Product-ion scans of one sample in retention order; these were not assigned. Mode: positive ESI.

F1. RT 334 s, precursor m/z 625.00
MZ <- c(564.3616, 515.2825, 481.2577, 464.3113, 431.2260, 367.2095, 351.2143, 333.2540, 279.0950, 252.1732, 242.1914, 238.1601, 230.1908, 226.1591, 201.0467, 112.1127, 91.0548, 84.9600)
y <- c(53, 51, 53, 32, 39, 100, 34, 32, 51, 38, 48, 36, 44, 41, 46, 40, 31, 44)

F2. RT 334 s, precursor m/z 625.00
MZ <- c(564.3624, 515.2814, 481.2497, 439.2300, 431.2252, 429.1740, 398.2195, 367.2093, 365.1937, 333.2545, 279.0944, 252.1758, 242.1907, 230.1911, 226.1593, 201.0466, 112.1123, 84.9602)
y <- c(45, 49, 48, 40, 49, 41, 36, 100, 47, 64, 57, 50, 47, 44, 43, 50, 42, 52)

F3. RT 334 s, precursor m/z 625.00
MZ <- c(538.2969, 535.2883, 481.2568, 439.2296, 431.2256, 429.1738, 398.2188, 367.2092, 365.1936, 333.2542, 279.0941, 252.1754, 242.1907, 240.1766, 230.1903, 201.0472, 112.1130, 84.9600)
y <- c(46, 37, 100, 41, 69, 62, 59, 84, 43, 80, 56, 45, 44, 40, 41, 56, 45, 56)

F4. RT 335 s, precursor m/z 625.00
MZ <- c(538.7964, 538.2959, 535.2899, 481.2554, 431.2250, 429.1734, 398.2200, 367.2084, 365.1930, 333.2536, 279.0944, 242.1912, 240.1764, 230.1911, 228.1745, 201.0469, 112.1127, 84.9599)
y <- c(37, 86, 38, 87, 63, 76, 73, 56, 38, 100, 40, 36, 50, 33, 38, 40, 33, 43)

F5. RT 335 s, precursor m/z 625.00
MZ <- c(538.7979, 538.2956, 535.2890, 481.2542, 431.2249, 429.1740, 398.2196, 375.2068, 367.2083, 333.2541, 279.0947, 251.1752, 240.1758, 238.1598, 228.1749, 201.0467, 151.0867, 84.9598)
y <- c(51, 100, 24, 65, 31, 44, 47, 24, 29, 84, 22, 23, 50, 21, 28, 20, 24, 26)

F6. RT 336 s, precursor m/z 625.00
MZ <- c(539.2982, 538.7974, 538.2961, 535.2902, 481.2520, 431.2260, 429.1732, 398.2191, 375.2078, 367.2091, 365.1938, 333.2544, 279.0945, 240.1752, 238.1591, 228.1748, 133.0869, 84.9600)
y <- c(17, 47, 100, 16, 47, 13, 17, 20, 19, 18, 13, 50, 14, 41, 14, 16, 14, 16)

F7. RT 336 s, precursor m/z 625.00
MZ <- c(539.2994, 538.7974, 538.2952, 535.2891, 505.3721, 482.2548, 481.2507, 375.2059, 367.2095, 365.1933, 333.2544, 279.0942, 242.1905, 240.1749, 238.1593, 228.1748, 201.0469, 84.9601)
y <- c(18, 49, 100, 13, 13, 13, 43, 18, 21, 13, 31, 11, 11, 47, 18, 13, 12, 14)

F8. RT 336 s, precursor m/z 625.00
MZ <- c(545.2853, 539.2979, 538.7966, 538.2956, 505.3723, 481.2521, 477.2603, 375.2073, 367.2086, 365.1937, 333.2542, 279.0943, 240.1754, 238.1594, 228.1744, 201.0479, 112.1124, 84.9601)
y <- c(22, 17, 47, 100, 33, 51, 19, 24, 39, 24, 23, 19, 83, 41, 17, 18, 19, 21)

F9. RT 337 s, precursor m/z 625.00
MZ <- c(545.2869, 538.7986, 538.2961, 535.2896, 505.3723, 481.2559, 477.2601, 367.2096, 365.1935, 279.0946, 242.1909, 241.1783, 240.1754, 238.1603, 228.1746, 201.0474, 112.1126, 84.9600)
y <- c(24, 26, 61, 18, 46, 42, 22, 43, 26, 22, 19, 17, 100, 62, 17, 20, 29, 23)

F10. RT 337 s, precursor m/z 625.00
MZ <- c(545.2868, 538.2958, 505.3714, 477.2562, 398.2204, 367.2095, 365.1938, 349.1988, 321.2541, 279.0945, 244.2061, 242.1906, 241.1779, 240.1753, 238.1596, 201.0465, 112.1126, 84.9600)
y <- c(18, 31, 43, 21, 20, 39, 28, 18, 24, 26, 19, 20, 18, 100, 69, 24, 37, 28)

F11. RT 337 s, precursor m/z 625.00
MZ <- c(519.2935, 505.3725, 423.2367, 398.2190, 367.2088, 365.1944, 351.2138, 321.2538, 279.0947, 252.1759, 244.2071, 242.1902, 240.1754, 238.1597, 230.1907, 201.0464, 112.1125, 84.9603)
y <- c(24, 34, 23, 37, 36, 33, 25, 40, 30, 23, 25, 25, 100, 62, 21, 26, 47, 38)

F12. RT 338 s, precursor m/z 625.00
MZ <- c(519.2914, 423.2356, 398.2194, 367.2086, 365.1934, 351.2138, 321.2533, 279.0937, 244.2060, 242.1904, 241.1343, 240.1752, 238.1595, 230.1908, 226.1594, 201.0468, 112.1119, 84.9598)
y <- c(34, 37, 70, 34, 41, 35, 35, 41, 35, 38, 32, 100, 42, 31, 28, 41, 42, 45)

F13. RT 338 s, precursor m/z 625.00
MZ <- c(564.3614, 519.2906, 423.2366, 419.2618, 398.2193, 367.2077, 365.1926, 360.3013, 279.0941, 244.2064, 242.1908, 241.1342, 240.1753, 238.1596, 226.1587, 201.0464, 112.1125, 84.9600)
y <- c(32, 30, 40, 35, 65, 47, 62, 36, 47, 40, 42, 49, 100, 32, 30, 40, 37, 51)

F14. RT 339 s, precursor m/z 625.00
MZ <- c(564.3604, 423.2349, 419.2614, 398.2186, 367.2083, 365.1931, 360.3005, 349.1970, 279.0941, 252.1748, 244.2065, 242.1901, 241.1335, 240.1750, 230.1905, 201.0473, 112.1122, 84.9598)
y <- c(45, 30, 33, 39, 52, 59, 55, 30, 41, 30, 40, 34, 45, 100, 30, 44, 34, 47)

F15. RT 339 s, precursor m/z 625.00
MZ <- c(564.3613, 560.3073, 419.2598, 367.2086, 365.1926, 360.3010, 279.0938, 252.1751, 244.2068, 242.1911, 241.1357, 240.1750, 230.1908, 222.1284, 208.1126, 201.0476, 112.1125, 84.9601)
y <- c(48, 37, 31, 55, 49, 55, 44, 29, 37, 32, 31, 100, 29, 46, 35, 44, 32, 46)

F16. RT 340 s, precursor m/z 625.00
MZ <- c(564.3618, 560.8094, 560.3096, 515.2839, 419.2607, 367.2087, 365.1942, 360.3007, 325.1265, 279.0940, 252.1748, 244.2061, 242.1908, 240.1756, 222.1281, 208.1129, 201.0477, 84.9601)
y <- c(49, 42, 90, 29, 31, 46, 45, 33, 29, 37, 31, 29, 29, 100, 77, 57, 34, 40)

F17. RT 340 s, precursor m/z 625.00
MZ <- c(564.3631, 561.3123, 560.8110, 560.3089, 515.2822, 475.2527, 420.2337, 419.2628, 367.2086, 365.1933, 325.1273, 279.0946, 242.1907, 240.1756, 222.1283, 208.1124, 201.0471, 84.9600)
y <- c(22, 17, 49, 100, 24, 34, 22, 17, 24, 26, 18, 23, 18, 54, 67, 45, 22, 21)

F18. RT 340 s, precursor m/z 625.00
MZ <- c(561.3122, 560.8111, 560.3090, 515.2839, 475.2514, 439.1899, 420.2345, 367.2090, 365.1940, 325.1270, 279.0945, 242.1904, 240.1757, 222.1285, 208.1125, 201.0466, 133.0879, 84.9602)
y <- c(18, 50, 100, 16, 35, 13, 23, 14, 14, 15, 13, 13, 30, 49, 32, 14, 14, 15)

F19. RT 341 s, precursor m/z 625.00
MZ <- c(617.2787, 567.2975, 561.3123, 560.8109, 560.3091, 475.2513, 439.1906, 420.2343, 365.1937, 325.1260, 279.0937, 277.1785, 252.1748, 240.1753, 222.1284, 208.1127, 201.0473, 84.9601)
y <- c(22, 17, 18, 50, 100, 52, 20, 34, 15, 18, 15, 15, 18, 26, 47, 31, 15, 17)

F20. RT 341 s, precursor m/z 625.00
MZ <- c(617.2792, 567.2949, 560.8104, 560.3084, 475.2515, 439.1891, 427.1958, 420.2350, 367.2094, 325.1264, 279.0942, 277.1785, 252.1749, 240.1757, 222.1287, 208.1124, 201.0466, 84.9599)
y <- c(53, 29, 50, 100, 75, 33, 23, 50, 24, 29, 24, 27, 34, 36, 49, 34, 22, 28)

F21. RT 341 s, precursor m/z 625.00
MZ <- c(617.2791, 567.2964, 560.3080, 475.2506, 439.1884, 427.1959, 420.2961, 420.2330, 367.2090, 360.2756, 325.1270, 279.0940, 252.1756, 244.2061, 240.1758, 222.1279, 201.0481, 84.9601)
y <- c(94, 52, 87, 100, 45, 50, 87, 61, 70, 69, 51, 50, 70, 41, 85, 46, 45, 53)

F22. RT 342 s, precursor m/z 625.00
MZ <- c(617.2786, 560.3054, 475.2502, 469.1123, 427.1946, 421.3020, 420.2952, 367.2090, 365.1940, 360.2745, 332.3070, 325.1269, 279.0945, 252.1746, 244.2059, 240.1749, 201.0474, 84.9599)
y <- c(52, 36, 64, 46, 34, 42, 96, 95, 41, 71, 34, 37, 47, 58, 41, 100, 46, 50)

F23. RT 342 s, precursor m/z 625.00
MZ <- c(534.2621, 475.2503, 469.1115, 421.3036, 420.2957, 414.3114, 367.2090, 365.1942, 360.2768, 351.2162, 332.3058, 279.0934, 252.1749, 244.2072, 240.1755, 237.0779, 201.0468, 84.9601)
y <- c(25, 29, 33, 24, 45, 22, 82, 27, 32, 23, 30, 26, 31, 25, 100, 22, 26, 29)

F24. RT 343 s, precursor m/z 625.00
MZ <- c(534.2620, 475.2504, 469.1114, 420.2955, 414.3118, 367.2090, 365.1933, 351.2159, 332.3069, 279.0936, 252.1749, 244.2060, 242.1898, 241.1783, 240.1753, 201.0463, 112.1126, 84.9599)
y <- c(20, 20, 20, 17, 20, 66, 19, 14, 30, 19, 21, 21, 16, 16, 100, 17, 15, 21)

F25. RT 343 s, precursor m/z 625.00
MZ <- c(534.2610, 475.2525, 425.2519, 420.2325, 414.3117, 367.2096, 365.1942, 332.3067, 279.0938, 252.1757, 244.2068, 242.1909, 241.1783, 240.1754, 238.1602, 201.0474, 112.1123, 84.9597)
y <- c(20, 18, 17, 22, 21, 51, 16, 44, 18, 20, 20, 17, 18, 100, 12, 18, 14, 21)

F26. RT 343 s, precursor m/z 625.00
MZ <- c(534.2612, 475.2513, 425.2503, 420.2327, 414.3112, 367.2091, 365.1922, 332.3069, 279.0940, 256.2065, 252.1752, 244.2065, 242.1904, 241.1788, 240.1752, 201.0475, 112.1128, 84.9600)
y <- c(27, 19, 17, 40, 29, 42, 20, 78, 21, 16, 28, 27, 20, 18, 100, 20, 17, 25)

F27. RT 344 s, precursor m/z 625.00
MZ <- c(582.3213, 534.2617, 475.2514, 427.1977, 420.7338, 420.2324, 414.3109, 367.2095, 365.1940, 333.3103, 332.3065, 279.0941, 256.2062, 252.1752, 244.2064, 240.1755, 201.0469, 84.9601)
y <- c(28, 37, 26, 24, 23, 55, 35, 42, 32, 20, 100, 22, 21, 45, 27, 97, 24, 26)

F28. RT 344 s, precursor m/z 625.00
MZ <- c(582.8235, 582.3218, 534.2625, 475.2515, 427.1959, 420.2327, 414.3117, 367.2084, 365.1942, 332.3061, 315.1779, 279.0948, 256.2066, 252.1756, 244.2068, 240.1754, 201.0472, 84.9601)
y <- c(40, 80, 34, 35, 43, 67, 33, 48, 56, 93, 30, 34, 31, 68, 33, 100, 30, 34)

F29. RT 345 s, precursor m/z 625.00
MZ <- c(583.3260, 582.8245, 582.3228, 475.2512, 427.1975, 420.2334, 367.2094, 365.1954, 332.3064, 316.2281, 315.1794, 279.0948, 256.2067, 252.1755, 244.2062, 240.1757, 201.0471, 84.9600)
y <- c(21, 51, 100, 22, 33, 32, 26, 42, 29, 16, 20, 23, 23, 45, 19, 59, 23, 20)

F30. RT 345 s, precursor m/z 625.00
MZ <- c(583.3252, 582.8234, 582.3220, 427.1953, 420.2323, 367.2069, 365.1939, 316.2274, 315.1787, 279.0942, 256.2068, 252.1753, 244.2068, 240.1754, 201.0473, 166.0508, 149.0240, 84.9598)
y <- c(20, 54, 100, 20, 14, 17, 32, 18, 20, 16, 20, 34, 18, 52, 14, 16, 15, 18)

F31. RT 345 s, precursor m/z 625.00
MZ <- c(589.3122, 583.3246, 582.8240, 582.3223, 365.1932, 315.1783, 279.0939, 278.1725, 256.2062, 252.1755, 244.2061, 240.1754, 210.1280, 201.0478, 166.0506, 149.0242, 138.0917, 84.9600)
y <- c(20, 23, 52, 100, 30, 29, 22, 21, 24, 45, 24, 72, 19, 22, 30, 27, 28, 23)

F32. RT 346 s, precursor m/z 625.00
MZ <- c(582.8228, 582.3224, 442.2461, 367.2082, 365.1939, 315.1788, 279.2072, 279.0950, 278.1733, 256.2066, 252.1756, 244.2065, 240.1755, 210.1273, 166.0509, 149.0237, 138.0919, 84.9601)
y <- c(35, 73, 36, 29, 29, 45, 44, 29, 40, 31, 60, 36, 100, 27, 43, 35, 52, 29)

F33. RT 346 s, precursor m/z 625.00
MZ <- c(582.3231, 442.2455, 425.2498, 367.2087, 315.1783, 279.2064, 279.0951, 278.1735, 256.2067, 252.1760, 244.2063, 240.1757, 210.1273, 166.0507, 162.0922, 149.0241, 138.0917, 84.9599)
y <- c(33, 49, 35, 38, 52, 60, 27, 37, 28, 66, 36, 100, 26, 31, 34, 30, 50, 31)

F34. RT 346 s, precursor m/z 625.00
MZ <- c(442.2461, 425.2495, 423.2368, 367.2091, 365.1925, 315.1786, 279.2075, 279.0947, 278.1729, 261.1967, 256.2060, 252.1758, 244.2060, 240.1755, 201.0469, 162.0920, 138.0919, 84.9601)
y <- c(53, 43, 27, 43, 28, 66, 70, 32, 30, 29, 25, 70, 38, 100, 28, 34, 36, 32)

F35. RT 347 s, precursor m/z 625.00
MZ <- c(475.2513, 442.2456, 425.2490, 423.2356, 367.2084, 365.1932, 349.1975, 315.1788, 279.2068, 279.0947, 256.2071, 252.1750, 244.2062, 240.1755, 224.1435, 201.0472, 162.0917, 84.9601)
y <- c(30, 41, 52, 30, 48, 29, 23, 85, 58, 33, 28, 71, 42, 100, 24, 31, 27, 36)

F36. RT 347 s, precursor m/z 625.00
MZ <- c(519.2783, 502.2367, 475.2519, 442.2459, 425.2490, 423.2360, 373.2188, 367.2089, 365.1934, 315.1787, 279.2063, 279.0949, 256.2065, 252.1757, 244.2058, 240.1759, 201.0475, 84.9602)
y <- c(36, 36, 34, 30, 40, 30, 33, 46, 37, 99, 38, 36, 34, 79, 52, 100, 35, 41)

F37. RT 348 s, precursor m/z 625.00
MZ <- c(519.2777, 502.2357, 475.2527, 425.2188, 378.3492, 373.2201, 367.2092, 365.1937, 315.1786, 303.2080, 279.0944, 256.2068, 252.1752, 244.2069, 240.1755, 201.0470, 112.1130, 84.9600)
y <- c(89, 56, 28, 31, 37, 38, 48, 41, 100, 36, 43, 41, 72, 74, 86, 33, 33, 43)

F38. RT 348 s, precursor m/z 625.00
MZ <- c(519.2781, 502.2351, 433.2414, 378.3497, 367.2091, 365.1941, 315.1786, 303.2070, 279.0948, 256.2065, 252.1753, 244.2067, 240.1753, 238.1597, 222.1285, 221.1285, 201.0473, 84.9600)
y <- c(100, 43, 23, 32, 30, 37, 65, 68, 34, 30, 48, 77, 65, 24, 29, 45, 30, 35)

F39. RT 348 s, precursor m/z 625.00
MZ <- c(604.8377, 604.3360, 519.2797, 442.2470, 433.2402, 365.1954, 347.2308, 315.1798, 303.2079, 279.0945, 256.2068, 252.1759, 244.2075, 240.1761, 222.1290, 221.1293, 112.1125, 84.9601)
y <- c(21, 41, 57, 32, 20, 41, 29, 41, 100, 24, 23, 37, 64, 58, 49, 58, 23, 74)

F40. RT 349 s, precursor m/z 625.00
MZ <- c(604.8359, 604.3339, 519.2775, 442.2463, 433.2400, 365.1926, 347.2301, 315.1777, 304.2096, 303.2069, 279.0942, 252.1746, 244.2066, 240.1749, 222.1284, 221.1288, 139.0502, 84.9599)
y <- c(29, 54, 28, 33, 18, 37, 32, 22, 21, 100, 17, 23, 45, 44, 62, 61, 16, 19)

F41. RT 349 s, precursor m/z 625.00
MZ <- c(605.3383, 604.8370, 604.3344, 442.2461, 425.2513, 367.2085, 365.1935, 347.2312, 312.2539, 304.2099, 303.2072, 252.1750, 244.2062, 240.1753, 223.1335, 222.1285, 221.1289, 184.1332)
y <- c(18, 41, 72, 40, 17, 16, 54, 38, 17, 20, 100, 25, 37, 39, 18, 76, 60, 24)

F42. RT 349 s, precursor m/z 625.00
MZ <- c(604.8358, 604.3346, 442.7480, 442.2457, 425.2506, 374.3170, 365.1935, 347.2309, 312.2538, 303.2070, 279.0945, 252.1749, 244.2061, 240.1753, 223.1342, 222.1284, 221.1286, 184.1330)
y <- c(45, 81, 22, 57, 24, 20, 74, 35, 28, 100, 21, 33, 47, 45, 24, 98, 60, 36)

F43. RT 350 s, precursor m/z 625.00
MZ <- c(604.8365, 604.3341, 442.2467, 425.2516, 374.3170, 365.1935, 347.2305, 312.2544, 303.2070, 256.2063, 252.1750, 246.2433, 244.2065, 240.1751, 223.1334, 222.1283, 221.1286, 184.1331)
y <- c(31, 65, 64, 41, 38, 95, 29, 31, 82, 26, 43, 43, 69, 59, 26, 100, 51, 38)

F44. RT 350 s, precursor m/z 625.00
MZ <- c(604.3352, 519.2789, 442.2465, 425.2513, 374.3167, 365.1940, 303.2075, 279.0945, 256.2069, 252.1750, 246.2437, 244.2067, 240.1756, 222.1285, 221.1271, 201.0474, 184.1340, 84.9602)
y <- c(36, 28, 47, 51, 34, 75, 41, 24, 28, 43, 100, 81, 66, 62, 25, 23, 24, 24)

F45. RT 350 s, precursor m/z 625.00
MZ <- c(519.2786, 442.2465, 425.2518, 374.3168, 365.1937, 303.2068, 279.0942, 256.2065, 252.1749, 247.2472, 246.2435, 244.2069, 240.1757, 229.0497, 222.1283, 201.0475, 112.1125, 84.9602)
y <- c(25, 17, 33, 16, 32, 14, 15, 20, 29, 15, 100, 53, 54, 12, 25, 15, 13, 18)

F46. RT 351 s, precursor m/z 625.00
MZ <- c(519.2793, 464.2597, 433.2411, 425.2512, 365.1932, 279.0945, 256.2062, 252.1755, 247.2462, 246.2436, 244.2066, 240.1753, 238.1594, 222.1285, 221.0752, 201.0475, 112.1125, 84.9598)
y <- c(26, 22, 13, 20, 20, 17, 21, 33, 16, 100, 45, 55, 13, 14, 16, 17, 14, 17)

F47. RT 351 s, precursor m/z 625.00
MZ <- c(519.2771, 464.2594, 433.2408, 425.2515, 365.1942, 299.1112, 279.0936, 256.2066, 252.1755, 246.2433, 244.2062, 240.1753, 234.1281, 221.0758, 201.0471, 112.1132, 98.9845, 84.9601)
y <- c(37, 46, 33, 21, 25, 24, 26, 35, 64, 100, 62, 83, 34, 37, 28, 22, 21, 29)

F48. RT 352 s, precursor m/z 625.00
MZ <- c(519.2776, 464.2601, 433.2408, 365.1941, 299.1113, 279.0945, 256.2065, 252.1752, 246.2433, 244.2061, 240.1757, 234.1283, 221.0755, 201.0475, 177.0495, 112.1128, 98.9846, 84.9600)
y <- c(49, 56, 59, 40, 43, 39, 49, 99, 73, 72, 100, 57, 55, 40, 31, 30, 44, 38)

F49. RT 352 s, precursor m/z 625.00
MZ <- c(519.2778, 464.2585, 433.2412, 365.1930, 349.1970, 299.1112, 279.0945, 256.2062, 252.1756, 246.2429, 244.2064, 240.1753, 238.1598, 234.1290, 221.0751, 201.0470, 98.9843, 84.9603)
y <- c(59, 38, 54, 43, 31, 37, 38, 51, 100, 32, 75, 100, 34, 56, 43, 37, 41, 46)

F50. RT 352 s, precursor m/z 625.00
MZ <- c(519.2783, 433.2401, 367.2100, 365.1938, 349.1987, 299.1107, 279.0937, 256.2066, 252.1754, 244.2059, 240.1753, 238.1588, 234.1284, 221.0754, 201.0469, 112.1122, 98.9847, 84.9604)
y <- c(53, 28, 23, 40, 36, 23, 37, 46, 83, 65, 100, 31, 31, 25, 36, 26, 26, 38)

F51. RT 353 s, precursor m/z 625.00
MZ <- c(519.2787, 367.2106, 366.2254, 365.1942, 349.1986, 279.0948, 256.2068, 252.1750, 244.2064, 241.1780, 240.1754, 238.1606, 210.1278, 201.0471, 149.0240, 112.1123, 91.0546, 84.9601)
y <- c(50, 30, 17, 28, 32, 28, 37, 61, 54, 20, 100, 24, 20, 27, 16, 19, 17, 31)

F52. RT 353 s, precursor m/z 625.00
MZ <- c(519.2775, 464.2585, 367.2101, 365.1929, 351.2159, 349.1985, 279.0944, 256.2077, 252.1753, 246.1324, 244.2066, 241.1779, 240.1753, 222.1290, 210.1268, 201.0467, 149.0237, 84.9601)
y <- c(39, 17, 36, 19, 15, 23, 23, 30, 49, 22, 46, 20, 100, 16, 17, 22, 14, 23)

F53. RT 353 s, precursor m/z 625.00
MZ <- c(519.2769, 464.2604, 367.2101, 351.2156, 349.1982, 279.0950, 256.2080, 252.1757, 246.1317, 244.2060, 241.1774, 240.1756, 222.1294, 210.1263, 201.0479, 133.0866, 112.1131, 84.9601)
y <- c(37, 32, 44, 15, 18, 21, 33, 46, 28, 48, 19, 100, 14, 13, 21, 15, 15, 25)

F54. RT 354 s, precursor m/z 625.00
MZ <- c(563.3043, 519.2780, 501.2766, 464.7613, 464.2594, 367.2094, 351.2138, 349.1967, 279.0945, 256.2082, 252.1755, 246.1315, 244.2069, 241.1782, 240.1752, 201.0468, 112.1121, 84.9601)
y <- c(30, 35, 17, 26, 60, 45, 19, 19, 23, 42, 50, 33, 55, 20, 100, 22, 19, 32)

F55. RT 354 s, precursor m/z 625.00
MZ <- c(563.3044, 519.2788, 465.2613, 464.7614, 464.2598, 367.2107, 351.2156, 349.1966, 279.0955, 256.2072, 252.1748, 246.1323, 244.2065, 241.1774, 240.1758, 201.0472, 112.1125, 84.9600)
y <- c(66, 31, 19, 41, 99, 38, 20, 24, 32, 42, 56, 29, 63, 21, 100, 32, 20, 35)

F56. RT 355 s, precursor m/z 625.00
MZ <- c(564.3082, 563.3041, 464.7610, 464.2592, 425.2511, 420.2962, 403.1010, 367.2094, 349.1961, 279.0950, 256.2073, 254.1917, 252.1752, 244.2067, 240.1751, 201.0471, 112.1125, 84.9604)
y <- c(23, 94, 42, 100, 24, 24, 21, 31, 22, 37, 47, 21, 56, 67, 84, 32, 21, 34)

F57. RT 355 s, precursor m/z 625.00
MZ <- c(563.3036, 464.7603, 464.2584, 425.2509, 420.2957, 406.3047, 403.0995, 367.2086, 360.2751, 279.0933, 256.2063, 254.1910, 252.1749, 244.2064, 240.1750, 201.0465, 149.0234, 84.9600)
y <- c(98, 45, 100, 37, 41, 28, 31, 35, 27, 36, 59, 32, 76, 93, 93, 40, 29, 45)

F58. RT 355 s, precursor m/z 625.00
MZ <- c(563.3049, 464.2589, 425.2515, 420.2963, 417.2444, 403.1003, 351.2144, 347.2694, 279.0946, 256.2060, 254.1904, 252.1751, 244.2064, 240.1752, 219.1750, 201.0471, 149.0241, 84.9599)
y <- c(59, 71, 36, 35, 37, 39, 31, 45, 42, 65, 35, 85, 98, 100, 29, 36, 37, 44)

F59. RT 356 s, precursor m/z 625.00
MZ <- c(557.1628, 486.2710, 464.2590, 461.2364, 417.2451, 403.1007, 351.2142, 347.2689, 317.1839, 279.0939, 256.2062, 252.1758, 244.2061, 240.1753, 207.0669, 201.0472, 149.0235, 84.9599)
y <- c(36, 38, 37, 39, 47, 37, 47, 79, 48, 43, 68, 81, 100, 92, 33, 40, 35, 45)

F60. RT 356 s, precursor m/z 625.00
MZ <- c(557.1628, 519.2766, 486.2712, 461.2354, 417.2450, 351.2143, 347.2694, 317.1832, 279.0945, 265.1900, 256.2060, 254.1914, 252.1745, 244.2065, 240.1749, 201.0467, 149.0238, 84.9600)
y <- c(49, 29, 33, 78, 29, 54, 100, 60, 30, 25, 54, 28, 58, 67, 73, 31, 24, 32)

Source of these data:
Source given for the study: cover crops
Preparation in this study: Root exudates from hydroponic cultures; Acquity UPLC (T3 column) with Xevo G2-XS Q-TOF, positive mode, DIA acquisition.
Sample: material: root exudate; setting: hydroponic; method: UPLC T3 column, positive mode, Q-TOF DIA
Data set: CoverCrop RootExudates LCMS/MS DIA
Accession: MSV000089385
